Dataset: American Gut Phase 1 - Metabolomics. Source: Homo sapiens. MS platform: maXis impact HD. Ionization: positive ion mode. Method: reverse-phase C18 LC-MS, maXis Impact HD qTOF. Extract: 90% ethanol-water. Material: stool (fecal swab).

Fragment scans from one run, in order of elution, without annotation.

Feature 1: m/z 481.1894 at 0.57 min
[170.9937,55]
[187.9271,50]
[207.0078,58]
[259.0129,41]
[356.3908,75]
[367.9088,60]
[430.1784,50]
[432.8978,55]
[433.8338,53]
[434.0189,41]
[445.8366,82]
[470.7732,82]
[478.8139,53]
[481.1920,1000]

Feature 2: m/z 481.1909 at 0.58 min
[183.0287,47]
[187.0589,57]
[205.0284,76]
[223.0351,68]
[227.2027,99]
[250.9422,61]
[261.0910,40]
[268.0233,38]
[304.9221,53]
[306.0046,78]
[329.9934,76]
[334.8622,42]
[341.8788,68]
[368.0456,47]
[404.7473,34]
[404.8605,82]
[430.8735,42]
[433.0642,44]
[435.8034,57]
[439.4849,99]
[450.9461,42]
[455.3909,76]
[459.1290,44]
[479.2963,82]
[481.1896,1000]

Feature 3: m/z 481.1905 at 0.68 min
[122.8788,40]
[194.9312,36]
[197.0413,24]
[235.0285,36]
[236.0833,43]
[258.0820,52]
[287.2218,46]
[302.0373,25]
[333.9500,24]
[340.7257,42]
[346.0333,45]
[355.4217,27]
[366.1389,46]
[408.9564,36]
[410.9460,40]
[419.0928,40]
[419.2033,27]
[421.1598,31]
[421.9759,25]
[423.9285,34]
[442.1390,34]
[445.7395,31]
[453.5452,39]
[462.7751,61]
[466.9436,72]
[477.6747,36]
[478.1838,67]
[481.1913,1000]

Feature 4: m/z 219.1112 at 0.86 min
[84.9571,206]
[145.0996,142]
[156.1026,192]
[162.0033,234]
[180.0164,142]
[184.1029,170]
[194.9469,199]
[201.0763,170]
[203.1759,142]
[208.0507,199]
[208.9658,177]
[217.1052,1000]
[219.1080,837]

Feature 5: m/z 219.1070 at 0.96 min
[116.0313,289]
[118.0873,248]
[143.9931,149]
[168.0529,273]
[172.9494,207]
[187.0761,165]
[194.9441,314]
[195.0185,207]
[200.0929,281]
[202.1037,232]
[204.0960,190]
[217.1041,1000]

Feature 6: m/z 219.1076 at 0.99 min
[95.0835,95]
[121.9088,69]
[172.9412,66]
[197.9401,88]
[202.1086,148]
[214.9243,82]
[217.1046,1000]

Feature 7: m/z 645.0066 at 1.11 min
[129.0512,247]
[424.9384,175]
[434.9392,289]
[438.9502,165]
[440.5374,299]
[453.2127,351]
[464.8624,237]
[484.1455,247]
[488.1483,206]
[494.3687,268]
[494.7452,196]
[499.7799,319]
[502.5251,196]
[508.7660,351]
[508.8792,258]
[555.3132,258]
[558.1536,227]
[559.4007,185]
[560.0775,495]
[564.0300,361]
[594.3239,278]
[597.7214,206]
[607.8397,247]
[623.9819,165]
[643.2359,773]
[645.0117,1000]

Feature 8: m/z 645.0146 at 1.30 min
[80.9463,99]
[90.9768,158]
[115.0352,164]
[324.9110,111]
[399.0280,158]
[462.7152,94]
[464.9484,99]
[471.7565,146]
[476.5167,246]
[488.3865,140]
[503.0988,99]
[506.7761,111]
[517.3345,175]
[530.4406,117]
[537.4689,170]
[538.4967,199]
[547.0657,140]
[560.0469,228]
[616.7372,94]
[622.0490,134]
[624.8290,99]
[643.2464,509]
[643.2965,117]
[645.0109,1000]

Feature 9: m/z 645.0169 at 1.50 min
[83.0195,450]
[320.7962,450]
[350.0346,525]
[400.8496,500]
[527.7717,525]
[539.1151,625]
[570.3923,475]
[587.9854,1000]
[597.7122,550]
[601.4160,400]
[602.0317,450]
[602.3519,575]
[607.0472,600]
[609.7661,525]
[645.0240,975]

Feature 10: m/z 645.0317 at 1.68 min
[122.9908,273]
[186.9226,379]
[217.9215,364]
[258.8228,273]
[323.8657,258]
[345.1026,333]
[358.9213,348]
[372.8292,258]
[374.7437,318]
[395.1235,379]
[406.9043,288]
[414.7862,379]
[416.8439,242]
[463.0897,621]
[501.9659,591]
[521.1043,485]
[534.0229,348]
[553.0118,424]
[573.2175,500]
[596.2673,364]
[614.6582,318]
[643.1893,273]
[643.2565,1000]

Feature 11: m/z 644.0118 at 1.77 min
[176.0107,48]
[234.8770,75]
[243.0800,45]
[260.9322,45]
[272.0027,98]
[289.9203,75]
[306.9446,80]
[314.0349,40]
[330.1105,53]
[374.6517,45]
[441.3176,68]
[462.9641,48]
[489.2066,108]
[506.1871,40]
[511.8586,60]
[518.6282,45]
[529.5856,128]
[529.7410,48]
[544.4420,75]
[552.8553,45]
[581.5405,60]
[603.1625,60]
[636.9130,58]
[641.2247,95]
[644.0099,1000]

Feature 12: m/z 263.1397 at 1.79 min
[133.1022,64]
[210.9891,66]
[242.0569,89]
[260.0260,50]
[261.1302,1000]
[261.2867,122]

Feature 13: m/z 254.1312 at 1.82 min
[87.0309,26]
[87.0457,34]
[89.0601,256]
[90.0627,71]
[103.0372,210]
[121.0890,98]
[131.0652,64]
[133.0831,358]
[147.0658,71]
[151.0984,55]
[163.0932,20]
[177.1091,37]
[195.1274,22]
[207.1223,224]
[208.1304,32]
[209.1077,40]
[221.0549,26]
[234.9495,42]
[235.1084,42]
[239.1492,1000]
[240.1584,44]
[245.1110,42]

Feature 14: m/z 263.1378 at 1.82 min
[85.1013,33]
[88.0398,34]
[102.9687,24]
[129.0769,42]
[212.9196,39]
[218.9448,25]
[221.9020,37]
[239.9544,30]
[249.7465,31]
[261.1305,1000]
[263.1355,399]

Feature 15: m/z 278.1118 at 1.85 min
[168.9283,100]
[175.0156,116]
[176.0695,131]
[189.0430,100]
[189.1010,95]
[191.0683,141]
[217.0987,136]
[218.9350,116]
[219.1086,116]
[231.9392,85]
[233.2313,85]
[248.2728,311]
[275.0693,85]
[276.1142,1000]

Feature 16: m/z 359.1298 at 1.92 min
[97.0344,67]
[106.0480,67]
[110.0127,65]
[121.0991,49]
[122.9721,49]
[128.9797,67]
[132.0442,58]
[134.9060,74]
[143.0032,36]
[143.0677,49]
[144.0757,72]
[173.1318,36]
[175.0181,81]
[177.1237,45]
[185.0806,45]
[187.0239,56]
[232.0740,89]
[247.2404,67]
[265.0640,58]
[269.0946,96]
[281.2532,45]
[290.9647,47]
[299.0882,56]
[300.1290,49]
[303.0827,54]
[313.0523,51]
[314.1892,78]
[322.9669,60]
[324.9424,60]
[332.8880,40]
[334.8848,67]
[335.0980,63]
[339.0858,92]
[357.2082,43]
[359.1322,1000]

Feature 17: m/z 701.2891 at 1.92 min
[143.0694,91]
[185.0784,81]
[204.0952,155]
[280.9991,68]
[282.0575,108]
[313.9534,74]
[317.0126,61]
[320.1856,115]
[350.1254,98]
[381.9316,122]
[383.1673,78]
[406.1384,122]
[419.1024,57]
[432.7834,64]
[463.2260,88]
[498.1978,81]
[522.2136,98]
[528.1097,81]
[548.0318,68]
[608.9732,64]
[610.8902,54]
[632.7836,64]
[641.2600,193]
[643.9913,162]
[644.9766,78]
[683.2697,74]
[701.2883,1000]

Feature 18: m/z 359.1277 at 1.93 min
[85.0313,87]
[97.0559,121]
[117.0522,46]
[119.0862,42]
[130.8871,44]
[148.0379,114]
[160.0092,64]
[163.0730,50]
[168.0590,135]
[170.0351,54]
[175.0262,44]
[177.0580,137]
[181.0284,83]
[184.1044,42]
[186.0536,60]
[189.0119,71]
[189.0440,50]
[197.0605,48]
[199.0255,52]
[211.9606,77]
[217.0888,50]
[225.0719,56]
[243.0166,48]
[247.0547,71]
[259.0422,50]
[269.0933,129]
[278.9260,69]
[279.0824,83]
[313.0610,44]
[331.2188,39]
[336.9186,104]
[346.0822,54]
[350.1234,87]
[351.1277,56]
[357.2281,46]
[359.1272,1000]

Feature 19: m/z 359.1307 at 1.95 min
[85.0309,65]
[112.9897,67]
[115.0760,45]
[126.0453,64]
[129.0540,43]
[152.9252,34]
[170.9920,43]
[174.9901,36]
[181.0132,56]
[184.0521,52]
[192.9005,41]
[193.0372,54]
[196.9469,34]
[202.0693,52]
[216.9974,32]
[222.0793,37]
[229.0621,52]
[240.0830,39]
[252.9042,50]
[258.0842,62]
[269.0980,179]
[274.0557,67]
[278.0891,47]
[288.9330,90]
[316.9077,39]
[317.9219,34]
[324.9058,49]
[340.1040,45]
[341.1300,50]
[348.6710,50]
[350.1399,82]
[353.1084,60]
[357.2527,41]
[359.1289,1000]

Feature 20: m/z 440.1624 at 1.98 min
[127.0077,75]
[143.0728,167]
[179.9718,91]
[180.1016,65]
[199.0260,85]
[201.0058,59]
[203.0750,59]
[204.0639,98]
[217.0376,95]
[224.9932,124]
[228.2052,78]
[240.0786,111]
[269.9368,65]
[292.0833,203]
[293.8949,82]
[296.9519,59]
[315.9668,65]
[341.0683,59]
[359.1288,170]
[379.1023,88]
[382.8701,78]
[388.9900,137]
[390.7740,124]
[392.0859,75]
[430.1766,114]
[432.9538,78]
[440.1580,1000]

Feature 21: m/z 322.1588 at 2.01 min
[130.9954,51]
[150.8264,44]
[181.0325,33]
[202.0477,44]
[235.0830,41]
[242.9026,44]
[251.0858,43]
[255.0131,40]
[260.9149,32]
[263.0600,30]
[275.0806,40]
[291.0726,32]
[301.0283,68]
[303.1399,1000]
[304.1414,152]
[315.1436,51]
[318.0009,30]

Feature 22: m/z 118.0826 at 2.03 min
[100.0745,66]
[104.9819,74]
[118.0861,1000]

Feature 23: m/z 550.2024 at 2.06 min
[136.0737,78]
[143.0686,116]
[193.0387,57]
[218.0831,84]
[240.0749,129]
[259.0483,232]
[269.0958,59]
[284.1525,108]
[289.0604,67]
[290.0489,70]
[313.2032,49]
[315.0764,62]
[322.0609,76]
[323.8842,65]
[330.1095,97]
[335.1053,62]
[339.9738,81]
[345.0802,59]
[350.1507,124]
[359.1284,86]
[363.9951,92]
[369.0780,76]
[394.0201,59]
[395.1173,81]
[431.0037,124]
[440.6528,62]
[441.6694,59]
[451.7056,121]
[479.1469,81]
[497.3140,97]
[507.2031,81]
[527.5021,70]
[527.7412,51]
[533.1473,51]
[547.1809,65]
[550.2009,1000]

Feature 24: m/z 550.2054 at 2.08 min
[117.0682,76]
[145.0490,96]
[153.0923,65]
[161.0854,137]
[184.9808,137]
[214.0798,69]
[240.0787,151]
[249.0738,113]
[256.1495,89]
[275.0464,72]
[306.9645,93]
[320.0742,69]
[333.3669,79]
[355.9817,110]
[359.1201,93]
[377.1173,72]
[378.1177,79]
[398.3494,76]
[409.7091,69]
[415.0759,107]
[431.1501,86]
[432.9392,103]
[440.6583,107]
[458.8185,82]
[473.9755,72]
[479.0138,76]
[479.1628,79]
[481.1324,62]
[481.6502,113]
[506.9200,69]
[508.8444,82]
[515.1740,137]
[519.5035,96]
[534.9640,69]
[541.1997,82]
[550.1985,1000]

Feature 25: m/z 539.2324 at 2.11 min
[85.0291,55]
[98.0315,65]
[112.9887,76]
[168.9766,55]
[179.0449,50]
[197.1261,52]
[210.0251,47]
[235.0495,52]
[235.0728,86]
[251.9063,42]
[258.9165,58]
[279.0257,47]
[285.1343,94]
[292.7999,55]
[293.0711,76]
[322.8298,44]
[325.1062,58]
[336.8678,89]
[338.0894,79]
[348.0412,81]
[354.0990,47]
[357.0149,79]
[363.2148,71]
[365.2394,71]
[377.1101,42]
[433.1127,76]
[437.0469,81]
[442.4850,76]
[450.8969,63]
[464.9135,79]
[465.7837,44]
[476.1544,55]
[491.1322,92]
[496.7500,99]
[507.5045,110]
[539.2306,1000]

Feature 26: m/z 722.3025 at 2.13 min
[85.0251,109]
[97.0299,180]
[103.0367,153]
[113.0600,187]
[114.0608,105]
[117.0593,99]
[143.0683,979]
[144.0730,102]
[145.0541,95]
[188.9203,75]
[203.0905,316]
[216.0562,95]
[221.0712,116]
[221.1030,1000]
[241.1320,82]
[261.1363,99]
[261.9949,82]
[267.0368,85]
[306.9744,136]
[359.1246,129]
[363.0899,102]
[383.1404,105]
[439.4300,119]
[441.1890,197]
[452.6536,92]
[461.2122,85]
[507.7635,82]
[520.2025,82]
[528.5858,112]
[536.6053,78]
[541.1382,102]
[541.1884,82]
[588.5656,102]
[601.4709,82]
[622.0067,88]
[659.8359,78]

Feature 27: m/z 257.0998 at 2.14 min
[86.0955,36]
[99.9890,43]
[137.0609,31]
[139.0676,36]
[139.0858,28]
[181.0897,59]
[196.0881,32]
[199.0780,22]
[204.9382,31]
[215.9695,34]
[219.9904,43]
[230.1036,32]
[232.9379,48]
[235.0248,31]
[239.1157,55]
[239.1583,100]
[250.9377,27]
[253.0400,31]
[257.0988,1000]

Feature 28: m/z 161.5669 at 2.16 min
[84.9605,46]
[100.9887,302]
[104.0296,93]
[122.0401,75]
[124.9859,57]
[126.0431,335]
[137.0131,144]
[137.9620,72]
[139.0524,1000]
[145.0177,80]
[148.0557,804]
[159.9972,57]

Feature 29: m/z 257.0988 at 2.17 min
[84.9584,100]
[111.0428,74]
[123.1163,58]
[125.1317,84]
[143.0015,104]
[181.0841,71]
[193.9358,94]
[197.9065,74]
[234.9603,81]
[239.1473,107]
[253.0400,74]
[254.0619,71]
[257.0977,1000]

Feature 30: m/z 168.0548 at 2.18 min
[81.0677,37]
[84.9580,129]
[90.0036,70]
[102.9491,22]
[104.0231,47]
[113.9633,33]
[116.9528,44]
[117.0415,41]
[119.0495,34]
[125.9861,139]
[126.0444,96]
[135.0524,59]
[139.0535,213]
[143.9935,27]
[146.0417,27]
[147.0405,54]
[148.0603,155]
[149.0084,22]
[149.9642,33]
[155.0456,88]
[155.9599,49]
[168.0544,1000]
